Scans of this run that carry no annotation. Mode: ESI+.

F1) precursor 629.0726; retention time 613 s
- LOW [<10%]: 181.0759, 627.3865, 627.5130
- HIGH [>50%]: 629.0724

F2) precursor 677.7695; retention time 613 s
- LOW [<10%]: 200.9449, 629.0709, 629.4086, 642.1478, 663.9098, 664.1627, 664.4108, 664.6617, 675.6713, 675.9207, 676.1689
- MID [10-50%]: 674.9176, 675.1683, 675.4181
- HIGH [>50%]: 677.7685

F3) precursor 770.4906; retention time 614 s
- LOW [<10%]: 226.9445, 721.4614, 722.1285, 733.7027, 733.9562, 755.7157, 755.9620, 766.7253, 766.9700, 767.2289, 767.4712
- HIGH [>50%]: 770.4905

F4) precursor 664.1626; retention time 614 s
- LOW [<10%]: 123.0365, 137.0512, 158.9576, 179.0593, 181.0770, 195.0903, 197.0716, 209.0687, 211.0849, 221.1055, 226.9449, 237.1012, 251.1168, 255.1097, 311.1393, 329.1451, 631.3964, 643.4140, 643.7458, 644.0803, 644.4250, 652.9016, 653.1537, 660.6572, 660.9087, 662.0861, 662.4217
- HIGH [>50%]: 664.1622

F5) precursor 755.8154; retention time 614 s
- LOW [<10%]: 123.0370, 706.7860, 707.1202, 707.4496, 707.7850, 722.9440, 744.7126, 753.4787
- HIGH [>50%]: 755.8154

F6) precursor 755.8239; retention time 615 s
- LOW [<10%]: 123.0387, 706.7933, 707.1254, 707.4638, 722.7073, 722.9536, 723.2058
- HIGH [>50%]: 755.8246

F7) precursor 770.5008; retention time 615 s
- LOW [<10%]: 226.9446, 726.4735, 733.4623, 733.7139, 733.9624, 755.4811, 755.7226, 755.9749, 766.7285, 766.9804, 767.2397, 767.4796
- HIGH [>50%]: 770.4988

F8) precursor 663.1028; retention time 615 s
- LOW [<10%]: 117.0889, 123.0390, 137.0537, 181.0786, 195.0950, 197.0730, 226.9428, 255.1138, 329.1497, 642.4051, 642.6567, 642.8961, 643.1528, 643.4171, 643.7549, 659.9151, 660.1590, 660.4128, 660.5086, 660.5491, 660.6655, 660.9108
- HIGH [>50%]: 663.1010

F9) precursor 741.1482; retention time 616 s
- LOW [<10%]: 123.0407, 137.0544, 195.0904, 200.9466, 692.1119, 692.4520, 692.7891, 693.1157, 711.6983, 721.4675, 721.8013, 722.4536, 722.7068, 722.9562, 723.2043, 723.4598, 737.4901, 738.4910, 738.7433, 738.9964, 739.2430, 739.4977
- HIGH [>50%]: 741.1489

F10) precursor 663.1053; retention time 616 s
- LOW [<10%]: 123.0396, 197.0758, 226.9463, 237.1064, 255.1143, 329.1522, 642.4057, 642.6613, 642.9110, 643.4205, 659.9073, 660.1596, 660.4232, 660.6689, 660.9119, 661.5240
- HIGH [>50%]: 663.1047

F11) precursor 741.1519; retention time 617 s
- LOW [<10%]: 123.0395, 195.0941, 200.9485, 237.1060, 692.4538, 692.7945, 711.7019, 722.4587, 722.7081, 722.9595, 723.2096, 723.4608, 737.4930, 738.4896, 738.7447, 738.9899, 739.2476, 739.4943
- HIGH [>50%]: 741.1527

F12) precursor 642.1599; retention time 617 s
- LOW [<10%]: 123.0402, 137.0542, 158.9590, 179.0611, 181.0818, 195.0944, 197.0738, 200.9492, 209.0755, 211.0896, 235.1278, 237.1051, 251.1180, 253.0992, 255.1134, 329.1516, 341.1504, 380.2344, 389.2438, 409.2584, 438.2776, 447.2861, 467.3048, 496.3188, 585.5099, 630.9022, 639.3258, 640.4161
- HIGH [>50%]: 642.1589

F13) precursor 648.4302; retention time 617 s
- LOW [<10%]: 117.0899, 123.0389, 137.0553, 139.0707, 179.0660, 193.0779, 195.0963, 197.0728, 211.0874, 237.1050, 329.1494, 585.5123, 628.7460, 629.0800, 629.4146, 629.7559, 630.9017, 631.1535, 631.4029, 631.6597, 631.9080, 645.4171, 645.5302
- HIGH [>50%]: 648.4292

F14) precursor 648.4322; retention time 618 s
- LOW [<10%]: 123.0396, 181.0810, 195.0983, 255.1166, 293.1353, 329.1522, 585.5087, 628.7513, 629.0894, 629.4167, 629.7574, 630.9039, 631.1563, 631.4089, 631.6619, 631.9088, 632.1672, 645.5099
- HIGH [>50%]: 648.4326

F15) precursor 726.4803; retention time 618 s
- LOW [<10%]: 123.0410, 137.0563, 181.0809, 677.4492, 677.7822, 678.1163, 678.4471, 689.6969, 689.9422, 706.8023, 711.4553, 711.7047, 711.9583, 712.2085, 712.4561, 722.4628, 722.7112, 722.9645, 723.2142, 723.4649, 723.7133, 723.9570, 724.1995, 724.4540
- HIGH [>50%]: 726.4808

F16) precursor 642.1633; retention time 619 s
- LOW [<10%]: 117.0914, 123.0395, 137.0569, 181.0775, 195.0948, 197.0746, 200.9484, 237.1049, 251.1206, 253.1008, 313.1964, 329.1543, 341.1467, 351.2238, 380.2401, 389.2446, 409.2619, 438.2822, 438.7812, 447.2862, 467.3002, 496.8305, 505.3318, 563.3684, 585.5165, 638.7482, 639.4020, 640.4202
- HIGH [>50%]: 642.1631

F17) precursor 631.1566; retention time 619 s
- LOW [<10%]: 123.0398, 329.1514, 571.5023, 628.5332
- MID [10-50%]: 629.5401
- HIGH [>50%]: 628.7513, 629.0859, 629.4195, 631.1576

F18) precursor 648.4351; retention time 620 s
- LOW [<10%]: 123.0384, 329.1546, 630.9104, 631.1579, 631.4105, 631.6599
- HIGH [>50%]: 648.4353

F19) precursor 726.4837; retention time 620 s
- LOW [<10%]: 677.7867, 685.4306, 689.4445, 689.6915, 689.9457, 690.1967, 711.4615, 711.7083, 711.9579, 712.2094, 722.7150, 722.9656, 723.2173, 723.4697, 723.7151
- HIGH [>50%]: 726.4842

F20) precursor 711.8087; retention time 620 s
- LOW [<10%]: 123.0398, 137.0557, 195.0942, 197.0744, 200.9501, 209.0761, 221.1111, 237.1099, 662.7771, 663.1092, 663.4419, 663.7809, 678.4349, 678.6852, 678.9421, 692.1253, 692.4568, 700.4479, 700.7024, 700.9489, 709.4650
- HIGH [>50%]: 711.8080

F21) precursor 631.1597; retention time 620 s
- LOW [<10%]: 123.0399, 137.0590, 158.9614, 179.0672, 181.0820, 193.0827, 195.0970, 211.0910, 223.0949, 226.9492, 237.1075, 253.1007, 255.1186, 295.1512, 313.1624, 329.1546, 571.5036, 627.5264, 628.5353, 629.3090
- MID [10-50%]: 629.4225, 629.5409
- HIGH [>50%]: 628.7522, 629.0886, 631.1585

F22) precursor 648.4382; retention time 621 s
- LOW [<10%]: 630.9083, 631.1626, 631.4106
- HIGH [>50%]: 648.4376

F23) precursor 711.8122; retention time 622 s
- LOW [<10%]: 663.1127, 663.4438, 663.7814, 678.4376, 678.6888, 678.9399, 700.4531, 700.7078
- HIGH [>50%]: 711.8112

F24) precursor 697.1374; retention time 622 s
- LOW [<10%]: 123.0427, 195.0979, 197.0773, 209.0766, 226.9510, 237.1080, 255.1171, 648.1021, 648.4372, 648.7714, 649.1058, 677.4553, 677.7891, 678.1245, 678.4409, 678.9429, 679.1929, 679.4463, 694.4512
- MID [10-50%]: 678.6927
- HIGH [>50%]: 697.1356

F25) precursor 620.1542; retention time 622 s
- LOW [<10%]: 123.0398, 137.0545, 139.0707, 158.9633, 179.0658, 181.0829, 193.0802, 195.0995, 197.0779, 209.0784, 211.0914, 217.1025, 221.1155, 226.9500, 237.1105, 253.1001, 255.1213, 289.9388, 295.1458, 311.1408, 313.1594, 329.1543, 331.9512, 393.9683, 413.9753, 415.9699, 455.9881, 475.9890, 558.0157, 617.3391, 617.4754, 617.5384
- MID [10-50%]: 477.9872, 540.0049
- HIGH [>50%]: 620.1550

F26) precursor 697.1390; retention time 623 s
- LOW [<10%]: 123.0405, 137.0579, 197.0782, 226.9516, 648.1053, 648.4401, 648.7789, 649.1152, 649.4412, 656.6824, 667.4383, 667.6840, 667.9387, 677.4536, 677.7883, 678.4450, 678.6934, 678.9453, 679.1979, 679.4500
- HIGH [>50%]: 697.1391

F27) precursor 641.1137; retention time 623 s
- MID [10-50%]: 117.0905, 123.0413, 197.0763, 237.1107, 313.1997, 329.1588, 331.2100, 351.2256, 371.2385, 409.7665, 410.2661, 467.8088, 487.3251, 496.8315, 505.3360, 525.3502, 554.3719, 563.3815, 574.3840, 638.0888, 638.4212, 639.3935
- HIGH [>50%]: 380.2438, 380.7490, 389.2536, 409.2657, 438.2875, 438.7898, 447.2933, 467.3061, 496.3300

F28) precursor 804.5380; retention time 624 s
- LOW [<10%]: 123.0412, 181.0828, 226.9518, 755.8378, 760.5069, 770.2516, 789.8702
- HIGH [>50%]: 804.5390

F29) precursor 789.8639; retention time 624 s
- LOW [<10%]: 226.9508, 711.4763, 711.8163, 740.8308, 741.1663, 741.4955, 769.9996, 770.1813, 770.2477, 770.5020, 770.7546, 771.0052, 786.1875, 786.5487
- HIGH [>50%]: 789.8636

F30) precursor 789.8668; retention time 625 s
- LOW [<10%]: 123.0419, 711.8253, 740.8325, 741.1682, 770.2484, 770.5070, 786.0485, 786.5526, 787.0491
- HIGH [>50%]: 789.8667

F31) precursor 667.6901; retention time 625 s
- LOW [<10%]: 123.0417, 181.0837, 226.9515, 649.4446, 664.1235, 664.1851, 664.4500
- MID [10-50%]: 648.7779, 649.1105
- HIGH [>50%]: 648.1086, 648.4435, 667.6907

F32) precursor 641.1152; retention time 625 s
- MID [10-50%]: 117.0907, 137.0560, 186.1246, 195.0990, 197.0782, 209.0788, 233.1754, 313.1987, 342.2198, 351.2238, 371.2386, 380.7509, 409.7673, 438.7895, 467.8139, 496.8308, 505.3406, 525.3507, 525.8555, 554.3752, 563.3844, 621.4205, 638.0898, 638.4246
- HIGH [>50%]: 123.0423, 380.2457, 389.2541, 409.2689, 438.2895, 447.2977, 467.3106, 496.3305

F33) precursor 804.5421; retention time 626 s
- LOW [<10%]: 123.0415, 181.0817, 197.0809, 226.9505, 253.1034, 255.1217, 745.8343, 755.8389, 758.9932, 759.2504, 760.1818, 760.5190, 760.8506, 761.1887, 801.6404
- HIGH [>50%]: 804.5417

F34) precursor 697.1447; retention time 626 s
- LOW [<10%]: 226.9516, 648.1103, 648.4462, 648.7754, 678.4496, 678.6993, 678.9523, 679.2006, 679.4559
- HIGH [>50%]: 697.1443

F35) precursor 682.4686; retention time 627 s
- LOW [<10%]: 123.0412, 195.0993, 197.0790, 211.0910, 237.1114, 255.1210, 645.4286, 645.6837, 645.9302, 646.1805, 662.7851, 663.1213, 667.4419, 667.9433, 668.1932, 668.4471, 678.4498, 678.6998, 679.4542, 679.7024, 679.9445, 680.1896
- MID [10-50%]: 667.6928, 678.9499, 679.2006
- HIGH [>50%]: 682.4689

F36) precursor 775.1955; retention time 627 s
- LOW [<10%]: 123.0423, 697.1506, 726.1648, 726.4970, 726.8270, 737.4901, 759.0001, 759.2499, 759.5035, 759.7510
- HIGH [>50%]: 775.1943

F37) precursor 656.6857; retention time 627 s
- LOW [<10%]: 123.0429, 137.0576, 153.0535, 179.0691, 181.0836, 195.1005, 197.0797, 209.0771, 211.0930, 221.1185, 223.0973, 237.1117, 253.1059, 253.1426, 255.1219, 271.1215, 311.1462, 329.1596, 341.1620, 369.1905, 641.9180, 653.1856, 653.4336, 653.6873
- HIGH [>50%]: 656.6869

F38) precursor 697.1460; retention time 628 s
- LOW [<10%]: 648.4493, 648.7847, 678.4521, 678.7026, 678.9543, 679.2029, 679.4524
- HIGH [>50%]: 697.1461

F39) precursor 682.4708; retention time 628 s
- LOW [<10%]: 123.0423, 209.0787, 237.1137, 645.4342, 645.6818, 645.9316, 667.4448, 667.6966, 667.9441, 668.1965, 668.4447, 668.6912, 678.6989, 678.9518, 679.2045, 679.4584, 679.6990, 680.1953, 680.4669
- HIGH [>50%]: 682.4708

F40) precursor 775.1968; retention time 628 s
- LOW [<10%]: 737.2384, 737.4944, 759.2532, 759.5034, 759.7533, 773.4200
- HIGH [>50%]: 775.1959

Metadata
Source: Mus musculus
Mass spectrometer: maXis
Preparation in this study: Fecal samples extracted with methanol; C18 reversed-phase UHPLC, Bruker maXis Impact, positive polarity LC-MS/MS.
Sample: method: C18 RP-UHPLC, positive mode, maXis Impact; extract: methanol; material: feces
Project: SEED Mouse Fecal
